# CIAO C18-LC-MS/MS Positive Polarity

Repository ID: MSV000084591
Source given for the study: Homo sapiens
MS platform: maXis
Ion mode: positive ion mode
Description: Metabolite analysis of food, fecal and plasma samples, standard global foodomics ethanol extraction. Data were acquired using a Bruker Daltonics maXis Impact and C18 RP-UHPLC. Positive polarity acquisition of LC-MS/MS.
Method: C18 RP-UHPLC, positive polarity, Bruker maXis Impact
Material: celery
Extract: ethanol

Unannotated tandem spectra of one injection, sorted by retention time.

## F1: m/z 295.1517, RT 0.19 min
84.9598/43
140.9167/50
158.9274/90
170.9270/32
176.9373/42
186.9217/54
198.9405/35
214.9169/100
232.9291/70
250.9395/30

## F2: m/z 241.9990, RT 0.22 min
82.9974/37
101.0081/85
119.0185/53
139.0226/84
143.0183/78
145.0330/35
157.0342/100
161.0299/32
205.0552/82
223.0657/44

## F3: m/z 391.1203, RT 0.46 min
137.0588/6
147.0432/12
149.0168/7
195.0741/6
201.1218/10
247.0797/11
329.1193/28
331.0979/11
373.1039/7
391.1209/100

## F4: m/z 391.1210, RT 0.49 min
120.0796/42
150.0535/6
152.0590/9
166.0829/14
178.0483/5
201.1247/5
247.0766/8
329.1194/37
331.0982/17
391.1197/100

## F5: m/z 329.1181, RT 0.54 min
120.0788/15
121.0275/22
149.0591/18
152.0686/12
164.0701/100
165.0734/10
167.0693/12
169.0490/7
181.0978/8
329.1200/9

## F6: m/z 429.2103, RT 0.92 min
137.0583/5
147.0436/4
185.0411/4
262.9998/4
385.1799/5
427.1919/13
429.2109/100

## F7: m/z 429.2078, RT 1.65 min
371.1663/5
411.1972/13
427.1965/19
429.2072/100

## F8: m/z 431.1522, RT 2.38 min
169.0939/5
197.0847/5
203.0676/7
215.1033/9
219.0192/5
219.1342/9
369.1553/22
370.1535/5
371.1331/12
431.1533/100

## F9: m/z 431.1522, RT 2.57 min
130.9981/5
287.1095/11
329.1239/7
369.1521/24
370.1506/7
371.1310/15
399.0634/6
413.1503/6
429.2100/62
431.1521/100

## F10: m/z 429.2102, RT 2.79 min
127.0398/6
129.1010/8
201.0338/4
203.0510/3
369.1512/4
371.1657/7
383.1656/4
427.1513/4
427.1949/51
429.2097/100

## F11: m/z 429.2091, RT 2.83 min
129.1020/6
153.0931/4
203.0523/7
265.1429/6
397.1877/4
427.1953/92
429.2075/100

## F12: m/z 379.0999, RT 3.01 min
129.1018/7
185.0412/8
217.0467/11
219.0180/8
239.0794/5
379.0998/100

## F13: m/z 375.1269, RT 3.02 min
97.0282/8
117.0327/6
145.0276/48
149.0541/7
150.0984/4
177.0549/100
195.0672/16
199.0910/15
373.1816/7
375.1281/43

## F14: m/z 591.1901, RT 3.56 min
153.1265/5
345.0806/10
353.1566/9
415.1575/100
416.1593/23
417.1640/5
591.1911/28

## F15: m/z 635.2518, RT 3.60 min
149.0952/3
161.0594/3
203.0518/7
207.1382/4
311.1502/3
411.1988/17
412.2024/4
473.1977/27
474.2046/3
635.2545/100

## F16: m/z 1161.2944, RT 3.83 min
287.0548/100
288.0583/16
449.1079/7
581.1504/28
582.1531/9

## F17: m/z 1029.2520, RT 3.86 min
287.0550/100
288.0585/17
449.1076/10
581.1505/18
582.1537/5

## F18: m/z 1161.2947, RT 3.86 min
287.0550/100
288.0585/17
449.1070/8
581.1504/27
582.1541/7

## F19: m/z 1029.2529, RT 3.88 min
287.0550/100
288.0593/15
449.1083/9
581.1494/20
582.1525/5

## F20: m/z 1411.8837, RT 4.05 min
271.0596/100
272.0629/15
433.1145/8
565.1555/64
566.1581/16
567.1594/5

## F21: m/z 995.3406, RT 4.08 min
271.0599/100
272.0620/15
433.1143/7
565.1561/16

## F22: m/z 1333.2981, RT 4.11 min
287.0550/87
288.0573/14
535.1077/13
667.1519/100
668.1551/29
669.1561/7

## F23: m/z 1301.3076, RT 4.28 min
271.0601/100
272.0634/16
519.1137/14
651.1558/99
652.1592/32
653.1617/8

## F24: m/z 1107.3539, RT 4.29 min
271.0605/100
272.0628/16
453.1713/5
519.1135/10
651.1567/71
652.1599/23
653.1635/5

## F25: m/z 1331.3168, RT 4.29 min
271.0602/100
272.0624/13
301.0702/15
519.1119/12
651.1569/86
652.1604/27
653.1678/7
681.1681/5

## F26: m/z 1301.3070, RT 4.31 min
271.0601/100
272.0633/17
519.1141/14
651.1557/87
652.1595/27
653.1632/7

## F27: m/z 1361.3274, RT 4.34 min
301.0706/94
302.0740/16
549.1242/11
681.1664/100
682.1697/33
683.1713/9

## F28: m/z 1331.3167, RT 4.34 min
271.0603/64
272.0636/9
301.0702/100
302.0742/16
519.1149/9
549.1245/11
651.1560/53
652.1588/19
681.1663/91
682.1696/30

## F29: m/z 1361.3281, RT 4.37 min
191.1061/5
301.0703/100
302.0747/16
476.1452/9
549.1249/13
681.1682/97
682.1675/34
683.1713/10

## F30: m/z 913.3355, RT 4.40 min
127.0380/7
145.1008/18
173.0955/39
174.0989/4
191.1061/100
192.1102/12
231.0503/5
457.2036/4

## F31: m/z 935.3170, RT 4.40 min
175.1470/11
191.1061/9
289.0536/12
435.1617/9
463.1931/14
479.1524/100
480.1556/25
481.2046/58
482.2066/12

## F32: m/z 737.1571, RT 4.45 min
177.0542/9
271.0598/100
272.0633/11
287.0558/6
301.0707/51

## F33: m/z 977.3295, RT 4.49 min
233.1181/5
271.0600/100
272.0630/20
433.1139/14
434.1127/4

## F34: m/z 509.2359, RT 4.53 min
127.0394/5
129.1011/5
147.0460/5
227.0526/6
245.0640/16
289.0538/100
290.0530/9
465.2474/8
507.2183/9
509.2352/32

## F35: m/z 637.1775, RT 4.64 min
271.0598/12
301.0702/100
302.0733/15

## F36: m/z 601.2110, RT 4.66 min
245.0616/27
289.0538/38
339.1740/8
381.1885/65
382.1923/13
421.0968/7
425.1784/100
426.1814/21
557.2206/20
601.2122/33

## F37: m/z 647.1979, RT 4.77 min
245.1534/8
271.0601/26
433.3105/14
439.3208/11
451.3212/83
452.3249/19
469.3313/100
470.3349/21
487.3422/55
488.3452/12

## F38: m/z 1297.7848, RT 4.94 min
271.0601/17
469.3320/6
485.3273/5
487.3419/100
488.3449/31
489.3521/6
649.2126/4

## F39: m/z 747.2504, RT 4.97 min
271.0598/100
272.0623/17
301.0709/41
433.1132/4
494.1926/5

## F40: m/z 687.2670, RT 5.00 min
338.1892/13
390.1822/100
391.1809/18
392.1933/20
416.1589/35
417.1633/13
511.2700/17
539.2626/15
685.3537/47
687.2697/18

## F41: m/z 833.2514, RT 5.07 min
165.0900/6
271.0604/100
272.0626/15
519.1121/18
520.1171/5

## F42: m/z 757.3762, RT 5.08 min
271.0592/24
272.0649/9
293.0413/51
443.1568/12
671.1902/18
713.2015/12
713.3950/14
714.3900/10
755.3632/93
757.3800/100

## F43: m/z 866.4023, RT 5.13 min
214.1801/100
301.0712/23
344.2434/67
442.3171/56
443.3207/15
462.2329/16
592.2980/18
638.2646/13
768.3267/13
866.4035/20

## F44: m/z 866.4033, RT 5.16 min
214.1793/100
215.1827/22
301.0699/37
344.2428/53
345.2437/14
424.3064/23
442.3165/49
443.3197/16
462.2305/34
866.4012/14

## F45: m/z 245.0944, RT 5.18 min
153.0555/6
189.0177/11
217.0128/100
218.0169/7
232.0367/18

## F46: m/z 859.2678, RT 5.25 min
271.0596/100
272.0629/17
519.1130/13

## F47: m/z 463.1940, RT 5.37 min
120.0853/8
133.1033/8
175.1470/20
176.1532/8
245.0655/17
289.0523/100
290.0558/15
419.2044/18
420.2054/9
463.1953/98

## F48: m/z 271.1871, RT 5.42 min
82.9809/5
107.0867/6
109.0610/6
123.0788/18
131.0806/6
137.0582/6
139.0046/9
139.1115/6
159.0071/8
271.1881/100

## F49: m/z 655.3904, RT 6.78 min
123.0412/15
137.0569/10
163.0614/9
209.0781/11
239.2376/33
240.2419/12
257.2463/10
313.2730/100
314.2764/33
331.2852/17

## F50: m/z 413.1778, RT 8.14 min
86.0996/11
123.0406/20
124.9985/23
137.0946/12
184.0722/100
185.0761/13
193.0828/17
209.0787/18
223.0925/22
225.0705/12

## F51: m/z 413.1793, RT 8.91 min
86.0961/7
123.0409/18
124.9990/12
137.0567/7
137.0954/8
166.0616/7
184.0722/100
193.0844/7
209.0781/13
223.0938/11

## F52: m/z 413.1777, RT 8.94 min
107.0840/7
109.1016/11
123.0409/20
123.0797/9
124.9989/18
184.0728/100
185.0735/9
193.0824/6
209.0783/23
223.0916/17

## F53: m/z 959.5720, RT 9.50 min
123.0410/5
137.0551/2
179.0672/3
184.0727/3
195.0988/3
197.0770/3
237.1084/4
455.2294/3
681.3485/7
959.5706/100

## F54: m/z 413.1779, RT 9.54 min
123.0406/18
123.0790/9
124.9986/8
179.1034/11
184.0728/100
205.0821/9
209.0776/41
223.0934/18
237.1113/9
283.1115/8

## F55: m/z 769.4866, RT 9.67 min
184.0727/100
185.0755/6
491.2608/5
769.4865/29

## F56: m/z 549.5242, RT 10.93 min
109.1005/87
123.0405/85
123.0795/80
123.1164/100
137.0565/60
137.0969/71
197.0791/63
237.1096/73
531.5148/88
547.5083/76

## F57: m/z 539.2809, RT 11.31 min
123.0416/36
123.0802/21
181.0825/31
193.0835/23
195.0978/26
209.0776/25
237.1109/26
282.2798/100
295.1472/26
537.2571/23

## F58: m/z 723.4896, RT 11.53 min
495.2657/77
496.2683/29
551.3300/100
552.3311/31
607.3910/87
608.3931/36
663.4540/53
664.4592/27
685.4364/63
686.4423/18

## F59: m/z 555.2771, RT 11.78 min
123.0413/59
179.0683/43
179.1030/38
181.0824/56
193.0825/39
195.0970/39
237.1088/100
239.0882/36
295.1491/46
311.1454/46

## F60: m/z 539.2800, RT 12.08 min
123.0407/47
181.0824/24
193.0836/16
237.1101/22
281.2941/17
282.2780/100
283.2805/23
295.1148/17
295.1517/19
299.3059/29

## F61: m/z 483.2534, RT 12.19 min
123.0417/85
137.0565/42
179.0672/48
181.0833/50
195.0993/42
197.0766/54
209.0769/94
223.0945/47
235.1301/65
237.1089/100

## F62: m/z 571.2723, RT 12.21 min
123.0408/100
137.0567/72
181.0819/58
193.0821/48
195.0982/43
197.0772/65
209.0763/59
237.1091/77
267.1209/43
311.1460/57

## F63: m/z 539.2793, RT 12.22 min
123.0409/93
137.0582/43
179.0665/41
209.0779/55
237.1080/100
282.2777/80
293.1345/46
295.1129/51
295.1512/59
537.2625/49

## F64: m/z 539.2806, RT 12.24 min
123.0412/100
181.0830/44
193.0842/56
195.0987/64
209.0776/56
223.0933/46
237.1077/82
282.2784/94
295.1512/48
537.2640/50

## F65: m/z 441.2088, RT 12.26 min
123.0411/100
179.0677/53
181.0806/40
193.0827/42
195.0983/39
197.0786/38
209.0759/39
223.0933/44
237.1083/75
295.1532/30

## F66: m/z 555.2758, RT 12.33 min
123.0410/100
137.0569/39
179.0669/41
181.0824/49
193.0832/57
195.0991/51
197.0761/49
209.0763/49
237.1077/82
295.1496/61

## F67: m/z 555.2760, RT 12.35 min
123.0413/89
137.0565/46
181.0820/54
195.0972/46
197.0775/54
209.0786/37
237.1098/100
295.1155/40
295.1498/53
311.1453/62

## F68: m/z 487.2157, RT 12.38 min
123.0403/72
137.0559/31
181.0827/31
193.0839/25
195.0998/30
197.0758/48
209.0765/100
211.0903/19
237.1103/29
281.1369/27

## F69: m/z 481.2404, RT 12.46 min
123.0408/88
179.0669/43
181.0831/50
209.0761/44
223.0939/45
235.1300/41
237.1094/100
251.1252/43
293.1331/41
479.2597/43

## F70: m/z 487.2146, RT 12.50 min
123.0405/100
137.0559/49
181.0836/38
193.0815/46
197.0778/53
209.0779/77
223.0924/37
237.1089/30
267.1212/29
297.1314/28

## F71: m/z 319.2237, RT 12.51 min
123.0805/7
191.0648/21
235.1250/8
259.1264/7
261.1065/11
261.1477/10
263.1583/26
265.1058/15
317.2114/14
319.2236/100

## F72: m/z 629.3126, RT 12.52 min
123.0407/100
137.0569/46
181.0830/59
193.0838/42
197.0778/63
209.0785/61
237.1085/58
311.1450/45
323.1449/48
329.1566/74

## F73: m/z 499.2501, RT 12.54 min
123.0410/100
137.0565/54
179.0664/39
181.0823/50
195.0979/53
197.0757/37
209.0785/49
237.1084/73
255.1219/34
295.1503/33

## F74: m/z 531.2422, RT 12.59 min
123.0410/100
137.0565/34
181.0829/51
193.0832/31
195.0975/27
197.0762/50
211.0929/27
237.1087/32
267.1180/27
529.4200/34

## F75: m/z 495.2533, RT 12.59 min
123.0406/100
137.0570/37
179.0669/40
181.0823/57
193.0825/42
209.0767/42
223.0932/37
235.1294/44
237.1086/55
251.1242/43

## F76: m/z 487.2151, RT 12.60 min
123.0410/96
137.0564/63
181.0830/33
197.0772/58
209.0772/100
223.0939/32
237.1097/36
255.1178/32
267.1202/32
297.1288/35

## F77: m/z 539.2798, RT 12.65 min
123.0412/100
137.0573/48
181.0831/75
195.0990/48
209.0787/58
223.0936/49
235.1281/46
237.1107/76
251.1242/53
267.1184/48

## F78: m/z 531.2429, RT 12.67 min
123.0408/100
137.0569/79
179.0682/34
193.0822/47
197.0771/94
209.0793/62
211.0927/33
237.1088/54
267.1204/31
529.4229/33

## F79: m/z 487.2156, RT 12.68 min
123.0411/74
137.0571/37
181.0835/33
193.0829/23
197.0769/32
209.0783/100
223.0919/30
237.1090/22
239.0880/17
267.1180/16

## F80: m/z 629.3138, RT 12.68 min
123.0410/100
137.0569/58
181.0809/43
193.0826/45
197.0783/57
209.0779/50
237.1099/55
311.1459/62
323.1455/68
329.1568/64

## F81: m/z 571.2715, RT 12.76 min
123.0407/100
137.0574/63
181.0826/46
197.0781/56
209.0778/63
223.0945/39
237.1087/49
251.1251/42
311.1457/46
329.1575/44

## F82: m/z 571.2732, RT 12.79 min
123.0412/100
137.0565/29
181.0832/52
195.0989/30
197.0780/39
209.0784/24
237.1091/49
253.1050/26
267.1198/32
311.1461/24

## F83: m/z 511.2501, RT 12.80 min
123.0412/100
137.0574/38
179.0671/35
181.0830/43
193.0828/45
209.0772/61
237.1090/68
251.1244/38
267.1189/57
509.2641/40

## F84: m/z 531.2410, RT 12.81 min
123.0407/100
137.0557/48
181.0825/47
197.0780/86
209.0785/65
211.0936/54
223.0929/46
237.1096/47
267.1238/37
271.1123/51

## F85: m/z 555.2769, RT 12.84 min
123.0407/100
179.0673/36
181.0827/67
193.0832/33
197.0786/38
209.0787/62
237.1084/85
253.1021/38
295.1493/53
311.1439/38

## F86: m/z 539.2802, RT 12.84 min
123.0407/100
137.0567/48
181.0822/63
195.0986/46
197.0774/54
209.0783/65
237.1080/86
295.1156/50
295.1499/45
537.2567/56

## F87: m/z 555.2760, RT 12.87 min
123.0409/100
137.0562/43
181.0823/61
193.0823/43
195.0986/39
209.0777/62
235.1297/38
237.1102/66
267.1208/38
311.1460/38

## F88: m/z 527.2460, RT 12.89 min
123.0412/100
137.0573/33
181.0826/48
193.0825/48
195.0974/39
197.0772/41
209.0781/79
237.1066/58
267.1192/44
279.1167/31

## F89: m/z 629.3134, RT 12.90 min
123.0412/100
137.0568/90
181.0828/73
195.0988/63
197.0781/67
209.0784/86
237.1095/76
311.1439/54
323.1471/72
329.1565/79

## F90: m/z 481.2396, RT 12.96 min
121.0620/35
123.0412/82
181.0831/41
193.0824/35
195.0972/35
209.0781/39
235.1286/33
237.1095/100
295.1489/41
481.2413/35

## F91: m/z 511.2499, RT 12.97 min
123.0403/100
137.0576/64
179.0676/40
193.0834/75
197.0781/47
209.0776/68
223.0952/55
237.1081/81
267.1190/65
509.2511/44

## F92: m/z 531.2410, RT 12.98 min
123.0410/100
137.0563/41
179.0666/29
181.0828/46
193.0822/25
195.0970/28
197.0769/61
255.1214/26
267.1210/29
529.4546/28

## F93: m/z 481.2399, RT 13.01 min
123.0409/70
179.0674/35
181.0834/38
193.0826/39
195.0985/41
209.0783/40
223.0939/34
237.1096/100
251.1257/36
295.1510/35

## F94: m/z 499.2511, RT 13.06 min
123.0405/100
137.0554/60
179.0664/55
181.0811/68
195.0988/49
197.0776/61
209.0787/67
223.0948/45
237.1089/90
251.1249/53

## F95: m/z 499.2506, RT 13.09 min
123.0412/100
137.0574/47
181.0828/57
193.0818/37
195.0995/37
197.0778/39
209.0780/36
223.0924/41
237.1083/66
497.2728/36
